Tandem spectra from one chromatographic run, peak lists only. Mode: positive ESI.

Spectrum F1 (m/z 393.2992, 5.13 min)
idx mass/charge Abund
1 116.981 9.6
2 122.099 15.8
3 158.969 10.2
4 163.962 14.2
5 168.948 12.7
6 177.091 17.3
7 181.019 15.5
8 181.084 11.5
9 189.046 10.8
10 190.888 9.0
11 191.035 12.7
12 201.003 11.8
13 204.972 10.2
14 205.002 10.5
15 211.004 11.1
16 211.067 11.8
17 237.102 10.5
18 239.034 12.7
19 239.102 12.4
20 247.949 12.7
21 255.102 10.2
22 279.956 13.3
23 305.038 10.2
24 308.947 10.2
25 322.861 10.5
26 326.834 10.5
27 335.095 11.1
28 341.125 13.0
29 345.969 10.2
30 347.195 29.1
31 349.917 19.5
32 350.987 10.5
33 352.935 10.8
34 369.216 9.6
35 389.110 10.5
36 393.299 100.0

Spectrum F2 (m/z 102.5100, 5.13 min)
idx mass/charge Abund
1 79.020 29.7
2 81.018 3.8
3 88.025 100.0
4 97.030 75.5
5 101.009 4.8

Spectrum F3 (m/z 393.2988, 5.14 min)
idx mass/charge Abund
1 112.927 10.0
2 112.994 9.0
3 137.063 6.4
4 139.073 7.1
5 149.023 15.4
6 179.072 10.9
7 181.090 9.5
8 185.010 8.5
9 186.967 7.6
10 205.089 8.8
11 211.063 7.8
12 216.849 8.3
13 216.893 9.5
14 219.016 8.5
15 223.055 6.9
16 237.104 24.2
17 250.024 7.3
18 251.078 12.1
19 264.072 10.9
20 284.990 7.8
21 288.740 8.8
22 295.065 9.0
23 310.904 11.4
24 317.994 7.8
25 319.872 7.1
26 322.896 8.5
27 329.175 8.1
28 336.089 8.3
29 337.014 7.6
30 353.023 11.6
31 353.850 9.2
32 364.820 9.2
33 365.916 9.7
34 377.013 7.6
35 381.186 14.7
36 393.295 100.0

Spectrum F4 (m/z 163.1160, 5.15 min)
idx mass/charge Abund
1 84.960 10.4
2 86.006 21.7
3 86.978 13.9
4 92.030 14.3
5 97.015 17.8
6 102.016 19.6
7 105.034 10.4
8 112.027 13.5
9 113.967 31.3
10 114.026 14.3
11 116.035 16.1
12 118.009 9.1
13 120.970 9.6
14 122.050 32.2
15 126.033 17.0
16 129.953 14.8
17 131.001 31.7
18 131.989 13.5
19 134.037 16.5
20 134.985 14.3
21 137.057 84.3
22 139.985 24.8
23 140.064 11.7
24 144.005 17.8
25 144.070 16.5
26 145.013 7.4
27 145.104 18.3
28 145.926 16.1
29 149.065 100.0
30 149.914 14.8
31 163.117 12.6

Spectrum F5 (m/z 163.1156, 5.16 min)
idx mass/charge Abund
1 95.009 38.2
2 101.035 26.5
3 105.006 20.6
4 105.035 29.4
5 108.984 13.2
6 109.024 9.6
7 110.044 33.1
8 113.965 27.9
9 116.006 31.6
10 117.029 41.9
11 118.025 30.2
12 121.973 25.0
13 122.058 31.6
14 126.034 36.8
15 128.053 40.4
16 131.020 34.6
17 131.053 31.6
18 134.031 30.9
19 135.044 48.5
20 137.057 100.0
21 138.982 22.8
22 139.982 22.1
23 140.044 27.2
24 143.915 9.6
25 149.066 100.0
26 163.116 36.0

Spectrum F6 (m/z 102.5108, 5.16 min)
idx mass/charge Abund
1 75.011 5.8
2 79.020 60.8
3 79.053 6.3
4 79.083 3.2
5 86.996 6.1
6 88.025 100.0
7 88.865 1.8
8 89.025 6.4
9 91.003 6.1
10 97.030 98.9
11 97.130 2.9
12 100.007 6.6

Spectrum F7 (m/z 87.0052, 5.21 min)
idx mass/charge Abund
1 84.017 100.0

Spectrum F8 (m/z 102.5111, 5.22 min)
idx mass/charge Abund
1 79.019 36.4
2 88.025 100.0
3 88.060 2.8
4 88.100 6.9
5 91.004 4.0
6 92.004 3.7
7 97.007 3.0
8 97.030 50.7
9 98.025 3.0
10 100.007 3.7
11 100.037 5.9
12 100.873 1.7

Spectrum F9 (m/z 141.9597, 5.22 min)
idx mass/charge Abund
1 83.021 13.5
2 87.946 11.7
3 88.018 5.9
4 95.093 16.7
5 97.063 13.1
6 97.969 63.5
7 98.986 13.1
8 112.033 14.4
9 113.962 52.2
10 114.964 13.5
11 119.990 16.2
12 121.967 14.9
13 125.988 10.4
14 128.052 41.0
15 130.972 22.1
16 131.965 14.9
17 137.057 100.0

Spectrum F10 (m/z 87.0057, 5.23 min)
idx mass/charge Abund
1 80.013 33.6
2 84.017 100.0
3 85.008 27.1

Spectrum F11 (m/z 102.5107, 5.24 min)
idx mass/charge Abund
1 79.019 62.6
2 79.887 1.5
3 82.020 4.4
4 82.995 5.8
5 88.025 100.0
6 91.001 13.3
7 93.023 4.1
8 97.030 64.1
9 99.017 5.7

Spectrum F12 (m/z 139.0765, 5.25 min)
idx mass/charge Abund
1 91.021 12.7
2 97.068 14.8
3 98.976 9.9
4 99.082 4.2
5 103.996 10.2
6 117.937 16.2
7 120.040 10.6
8 122.017 16.6
9 124.049 14.8
10 126.045 25.7
11 137.097 11.3
12 139.077 100.0

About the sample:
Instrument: maXis 4G
Run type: blank
Dataset: Nobel twin study blood plasma
Repository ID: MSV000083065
